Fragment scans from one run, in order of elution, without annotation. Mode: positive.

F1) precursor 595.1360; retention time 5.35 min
59.064,3;207.030,3;223.064,15
223.079,2;225.035,7;265.017,5
266.997,14;281.052,100;297.082,51
299.060,20;355.072,72;371.112,9
373.081,6;428.902,3;474.942,3
488.127,3;508.972,4;535.161,4
550.963,4;550.997,9

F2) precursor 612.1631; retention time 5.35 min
207.032,10;223.064,29;225.043,5
265.021,3;266.999,6;281.052,100
297.083,66;299.063,28;355.071,83
371.101,6;373.081,10;595.138,24
612.164,41

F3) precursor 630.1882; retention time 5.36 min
73.048,3;207.033,7;223.064,30
225.047,5;250.980,2;265.022,2
267.000,18;281.049,25;285.003,3
297.085,7;299.065,9;341.020,11
355.070,67;355.931,2;356.069,2
357.070,5;371.100,76;372.096,3
429.084,7;445.120,11;535.109,4
630.189,100

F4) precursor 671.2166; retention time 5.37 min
59.063,71;382.982,22;440.988,47
442.958,23;444.844,23;460.975,48
473.361,12;504.853,100;539.045,13
546.898,13;548.875,65;566.877,13
608.944,41;611.213,41;654.428,43

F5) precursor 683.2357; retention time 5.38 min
59.064,60;88.078,49;195.034,34
356.076,33;488.957,60;492.832,39
516.880,50;518.833,40;518.898,35
518.952,40;560.977,41;576.140,42
578.865,84;596.939,32;620.951,38
623.143,60;623.297,44;623.323,98
625.379,98;648.250,100;665.085,34
683.241,83

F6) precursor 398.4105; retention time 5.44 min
59.062,100;216.951,5;278.026,2
340.357,15;398.411,35

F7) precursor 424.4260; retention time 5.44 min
59.063,100;89.061,2;133.085,3
239.146,11;407.242,2;407.335,7
424.427,48

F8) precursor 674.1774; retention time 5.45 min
147.065,9;149.045,12;223.064,20
281.047,22;297.087,12;299.056,10
341.022,19;355.067,14;400.982,69
417.030,15;417.077,11;475.002,60
489.056,79;493.089,16;563.072,75
567.058,9;567.105,25;567.138,10
579.070,9;579.108,61;657.117,11
674.177,100

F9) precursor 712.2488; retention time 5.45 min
59.064,12;221.083,5;223.064,3
249.094,5;281.051,12;299.063,7
326.966,2;341.020,4;415.033,15
503.107,20;605.120,3;661.155,3
661.178,8;661.198,6;677.212,100
679.204,4;695.228,9;712.252,67

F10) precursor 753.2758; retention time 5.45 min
59.065,9;147.051,5;605.007,6
693.307,27;753.267,100

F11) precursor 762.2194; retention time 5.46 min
267.003,5;281.049,15;299.061,4
326.965,4;341.016,10;355.069,40
359.035,5;371.098,13;400.989,3
415.040,6;429.089,24;445.119,13
474.991,5;489.051,5;489.071,3
503.111,19;579.118,4;637.064,3
711.101,11;725.154,5;727.140,13
762.213,100

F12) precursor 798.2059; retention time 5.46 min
135.061,15;197.078,7;209.076,13
475.004,28;534.963,8;535.974,24
536.971,74;537.024,17;598.970,19
612.031,7;613.036,15;613.083,45
624.035,18;624.078,8;625.038,78
625.088,100;687.060,12;702.082,8
703.085,24;703.127,11;781.127,10
798.197,71

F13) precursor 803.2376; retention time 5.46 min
59.063,12;479.006,4;629.083,4
803.240,100

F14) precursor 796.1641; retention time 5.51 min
135.064,2;147.065,3;149.047,3
341.016,3;400.986,3;460.955,9
462.997,2;477.049,3;522.964,3
534.972,67;596.988,9;611.041,10
623.040,100;685.041,7;685.071,6
701.083,15;779.124,2;796.162,63

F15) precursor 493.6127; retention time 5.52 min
57.076,6;59.063,7;195.031,7
238.999,8;241.202,3;251.045,17
252.048,11;299.349,3;307.106,15
308.113,26;363.167,10;363.187,5
364.173,68;367.367,17;369.785,4
413.322,8;419.238,14;420.234,35
433.043,6;458.289,3;476.300,100
476.382,5

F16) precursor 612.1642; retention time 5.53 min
207.032,8;223.063,20;225.042,3
266.999,7;281.051,68;285.011,2
297.082,39;299.062,16;326.963,2
355.070,74;371.100,11;373.080,6
400.981,4;415.036,4;489.055,5
505.086,10;595.138,13;612.161,100

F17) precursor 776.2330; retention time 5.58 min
149.045,4;207.032,5;221.084,4
223.064,23;266.999,16;281.051,43
285.010,5;297.083,24;299.062,11
341.018,35;355.069,71;359.028,8
371.101,100;389.112,10;415.037,11
429.088,67;445.119,64;503.107,48
519.138,19;725.161,4;741.193,39
776.229,54

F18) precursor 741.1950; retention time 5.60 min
147.063,7;149.044,2;207.037,4
221.083,11;225.047,2;267.003,5
281.050,93;295.106,3;299.062,13
326.964,7;341.018,30;355.071,21
359.024,3;406.002,2;415.033,21
429.087,48;445.117,4;503.108,89
519.131,4;724.187,5;725.153,8
741.195,100

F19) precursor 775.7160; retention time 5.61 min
149.043,3;207.033,4;223.064,13
266.998,15;268.980,3;281.051,40
285.007,3;297.081,18;299.064,9
326.965,4;341.017,40;355.069,100
359.024,6;371.101,88;389.113,6
415.035,6;429.089,47;445.119,49
503.107,39;519.137,17;725.161,5
741.194,42

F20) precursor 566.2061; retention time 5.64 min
73.050,3;161.096,32;162.097,6
266.998,17;281.053,8;283.051,5
297.079,4;298.087,5;299.066,6
341.017,7;355.068,9;355.085,5
369.081,4;371.119,7;372.055,7
385.117,16;399.126,4;459.135,100
531.215,3;547.167,15;547.184,4
566.213,25

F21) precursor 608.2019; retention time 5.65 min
73.047,3;147.065,3;149.047,2
161.097,4;326.989,4;341.015,9
342.019,9;343.016,41;355.067,4
360.014,4;361.028,4;417.036,2
429.086,3;430.093,17;431.087,100
591.168,6;591.194,4;608.201,55

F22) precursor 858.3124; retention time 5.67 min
100.112,10;135.064,6;460.954,2
463.003,4;477.058,3;522.966,5
522.991,3;534.970,61;596.924,4
596.986,37;673.058,25;685.007,5
685.057,100;747.056,5;747.093,3
751.104,17;763.114,6;763.140,7
798.129,5;798.156,24;823.294,2
858.314,84

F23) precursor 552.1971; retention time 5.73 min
207.035,3;221.084,12;223.065,5
239.096,4;266.998,23;268.975,4
281.053,69;283.049,3;297.081,5
299.064,19;313.116,2;341.023,3
355.069,100;371.085,9;371.103,40
429.096,19;445.121,45;459.027,4
552.191,35

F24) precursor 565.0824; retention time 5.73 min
116.969,3;195.037,24;268.948,4
310.998,5;329.007,13;353.045,3
371.054,100;565.082,10

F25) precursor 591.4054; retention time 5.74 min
59.062,10;427.013,5;445.031,3
531.000,2;533.353,100;591.399,42

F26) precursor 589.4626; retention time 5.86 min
59.063,12;185.079,1;195.054,1
201.042,3;222.890,1;227.170,3
310.983,1;395.071,10;427.035,4
463.009,2;478.064,3;589.461,100

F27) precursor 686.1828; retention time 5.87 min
207.032,3;223.063,11;266.999,13
281.051,20;285.010,3;297.082,8
299.061,4;341.017,10;355.070,100
371.101,81;373.079,5;429.088,18
445.119,9;669.156,2;686.181,88

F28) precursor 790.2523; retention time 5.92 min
124.998,4;161.091,3;184.074,71
185.077,12;299.064,4;341.014,6
355.068,12;369.092,8;371.101,11
385.116,8;429.099,4;443.095,3
445.122,4;459.146,5;505.108,6
517.139,4;529.010,8;617.083,6
679.109,6;755.219,6;771.618,6
790.254,100

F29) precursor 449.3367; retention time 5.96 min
59.062,83;173.077,7;195.038,16
241.022,9;282.966,5;300.966,10
302.978,7;328.924,8;344.950,22
362.949,3;388.916,3;388.960,28
389.078,3;449.340,100

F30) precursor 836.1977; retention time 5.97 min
223.063,4;267.002,3;281.054,7
341.018,9;355.071,28;371.103,15
400.987,10;415.037,7;429.088,11
431.074,3;445.115,5;475.004,9
489.057,12;505.088,12;549.030,4
563.080,16;579.105,24;637.087,5
653.126,23;801.160,34;819.184,5
836.203,100

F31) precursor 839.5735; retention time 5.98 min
579.534,100;822.551,11;839.573,15

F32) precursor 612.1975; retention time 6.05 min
147.064,3;207.031,4;209.048,4
221.082,4;223.064,13;225.039,5
267.001,17;281.051,43;297.083,15
299.062,11;341.018,25;341.053,5
355.070,100;357.074,5;371.101,25
415.034,9;429.089,38;431.098,9
445.127,8;503.106,26;595.130,3
612.199,100

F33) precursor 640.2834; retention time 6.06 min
59.061,12;159.119,16;161.144,9
163.111,17;177.129,94;341.006,23
355.065,9;355.078,9;356.065,9
413.896,10;417.040,25;429.088,46
431.073,33;471.880,11;475.919,11
516.018,8;533.150,31;579.009,12
580.035,27;605.503,9;623.192,9
640.287,100

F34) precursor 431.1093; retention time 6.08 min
116.968,18;134.977,2;195.035,64
237.083,100;280.927,2;349.071,3
372.959,5;431.111,13

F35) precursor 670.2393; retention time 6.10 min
221.083,4;221.098,3;223.060,3
266.999,10;268.973,3;281.050,13
283.051,3;285.012,9;297.085,3
299.056,6;341.023,12;355.069,87
357.072,11;359.043,4;371.098,21
371.112,10;400.997,4;415.040,6
429.086,5;445.113,12;593.155,42
670.242,100

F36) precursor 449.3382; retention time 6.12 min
59.062,70;60.012,4;112.919,8
286.859,8;391.065,14;449.341,100

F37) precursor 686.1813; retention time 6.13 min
207.032,3;223.064,12;225.043,2
266.999,14;281.052,20;285.010,4
297.083,9;299.061,4;341.018,3
355.070,100;371.102,86;373.081,7
429.089,11;669.154,3;686.182,51

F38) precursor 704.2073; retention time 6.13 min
207.034,4;223.063,14;225.047,5
266.998,10;269.001,4;281.050,17
297.081,7;299.068,2;341.015,15
355.069,49;357.068,5;359.027,7
371.102,49;372.098,3;373.098,4
429.088,23;445.121,27;627.989,2
628.033,2;686.060,2;686.212,2
704.207,100

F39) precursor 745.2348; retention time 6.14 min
59.064,10;355.070,4;516.514,5
518.516,2;640.948,3;745.237,100

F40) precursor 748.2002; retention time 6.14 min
223.058,17;281.043,13;281.059,19
297.081,11;299.062,11;341.024,24
355.073,48;356.072,10;357.053,14
371.098,36;400.982,11;415.042,12
417.055,10;475.001,14;489.050,14
491.062,9;549.030,15;563.075,32
637.099,23;739.588,9;740.583,13
748.197,100

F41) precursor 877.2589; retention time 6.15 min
59.061,8;59.074,2;517.308,9
518.280,6;535.293,2;680.484,12
739.560,5;740.571,7;755.528,6
773.552,5;815.540,4;815.567,22
816.552,28;817.552,27;817.573,10
817.598,14;847.547,11;877.256,100

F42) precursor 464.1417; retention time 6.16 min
73.048,7;147.067,5;148.072,4
149.061,5;207.032,6;208.029,2
209.031,5;223.069,4;225.047,2
326.984,7;341.015,15;341.035,4
342.013,8;342.030,5;343.016,71
361.030,11;381.782,3;421.948,2
429.090,5;431.087,66;447.120,100
464.143,38

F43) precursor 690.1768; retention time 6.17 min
223.064,4;225.061,6;268.996,6
281.053,5;282.053,5;283.050,11
284.048,4;299.080,6;355.069,14
356.071,14;357.068,48;358.068,22
359.066,25;371.101,11;372.103,14
373.100,43;374.100,18;375.096,24
431.090,5;433.086,5;673.151,4
690.178,100

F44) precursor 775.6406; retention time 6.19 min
184.074,27;717.589,100;775.644,14

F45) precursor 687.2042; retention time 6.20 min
207.032,6;223.064,23;224.064,13
266.999,9;267.999,6;281.051,35
282.051,26;297.082,18;298.083,14
299.061,6;300.062,5;341.017,5
342.018,6;355.070,84;356.071,100
371.102,51;372.103,61;373.081,8
374.081,8;429.089,13;430.089,23
670.152,11

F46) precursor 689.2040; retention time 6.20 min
223.063,21;224.064,18;225.060,17
281.051,28;282.051,33;283.048,30
284.049,17;297.084,14;298.082,17
299.075,19;355.069,53;356.070,88
357.067,100;358.068,83;371.100,34
372.103,53;373.100,66;374.099,61
430.088,15;431.085,17;432.088,24
672.150,17

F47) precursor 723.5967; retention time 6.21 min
516.514,1;534.518,1;540.530,12
664.524,27;723.596,100

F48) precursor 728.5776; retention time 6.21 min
59.063,28;184.074,23;556.505,17
680.497,29;717.584,100;728.574,16

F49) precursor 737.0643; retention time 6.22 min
69.046,1;264.266,2;294.278,3
295.283,1;469.804,2;470.305,1
516.510,6;517.519,3;534.523,7
535.525,4;642.125,1;652.435,1
666.455,1;677.982,1;696.463,2
697.459,3;707.026,2;707.527,7
734.717,1;737.066,100

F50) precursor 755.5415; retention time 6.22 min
458.234,3;515.651,1;517.308,7
565.518,3;566.521,17;572.473,2
696.470,14;738.252,1;755.543,100

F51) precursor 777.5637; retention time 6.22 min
184.073,19;185.078,6;186.075,2
371.099,3;372.106,3;446.119,3
458.230,3;556.501,4;680.499,8
680.524,2;696.473,3;718.013,2
718.590,18;719.594,100;739.571,19
742.192,3;747.555,12;756.047,3
777.558,30

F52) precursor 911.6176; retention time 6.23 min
184.073,16;717.590,100;911.615,18

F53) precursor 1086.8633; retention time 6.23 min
104.109,3;116.970,2;184.073,24
195.036,9;253.090,39;254.094,5
556.513,2;680.488,22;681.513,5
715.291,5;717.590,100;739.571,100
740.565,8;892.269,34;893.279,80
1086.878,40

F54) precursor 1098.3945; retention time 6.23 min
556.500,3;556.517,5;680.488,12
680.518,4;681.505,13;739.572,100
740.574,52;1040.239,4

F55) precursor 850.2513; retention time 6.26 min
221.085,8;223.064,19;267.000,14
281.052,33;297.083,23;299.062,10
341.018,30;355.070,86;359.029,9
371.101,100;389.112,6;415.037,11
429.088,60;445.120,77;463.131,6
503.107,32;519.139,20;577.126,16
593.158,6;799.181,5;815.212,48
850.248,60

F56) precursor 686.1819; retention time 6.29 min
207.032,7;223.064,22;225.043,4
267.000,8;281.052,35;285.011,2
297.083,17;299.062,7;341.017,9
355.071,89;371.102,58;373.081,7
429.089,25;445.120,3;447.100,3
669.155,4;686.182,100

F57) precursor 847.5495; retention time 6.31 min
59.064,9;225.047,7;281.046,27
299.055,10;341.013,9;355.072,33
356.070,19;429.081,22;430.080,21
430.106,15;631.378,8;662.189,8
683.812,9;725.003,9;785.318,9
796.179,16;796.205,72;812.233,100
812.269,7;844.602,10;844.879,7
847.554,59

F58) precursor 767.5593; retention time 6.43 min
579.536,5;580.537,35;581.541,28
582.542,100;767.551,77

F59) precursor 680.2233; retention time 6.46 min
59.065,1;147.065,5;149.043,3
221.082,6;223.061,1;281.053,34
299.061,5;299.071,3;326.968,5
341.019,4;344.982,5;355.073,5
371.103,1;415.038,12;495.261,3
503.107,33;663.175,2;663.195,6
663.482,2;680.222,100

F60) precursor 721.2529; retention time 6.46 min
59.062,14;59.087,3;184.074,13
626.095,8;721.258,100

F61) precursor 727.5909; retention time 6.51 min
59.063,13;195.036,8;253.089,25
533.351,2;571.621,1;602.135,2
727.584,100

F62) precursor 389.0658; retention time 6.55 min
116.968,27;134.979,4;152.989,2
195.036,100;371.054,21;389.064,7

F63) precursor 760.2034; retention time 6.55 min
207.031,2;223.063,8;266.999,7
281.050,12;285.010,2;297.083,4
299.060,3;341.018,14;355.070,56
359.029,2;371.101,60;373.082,3
429.088,24;445.119,23;447.099,2
503.110,2;760.201,100

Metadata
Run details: run type: standard; material: lipid standards; method: positive ion mode
Project: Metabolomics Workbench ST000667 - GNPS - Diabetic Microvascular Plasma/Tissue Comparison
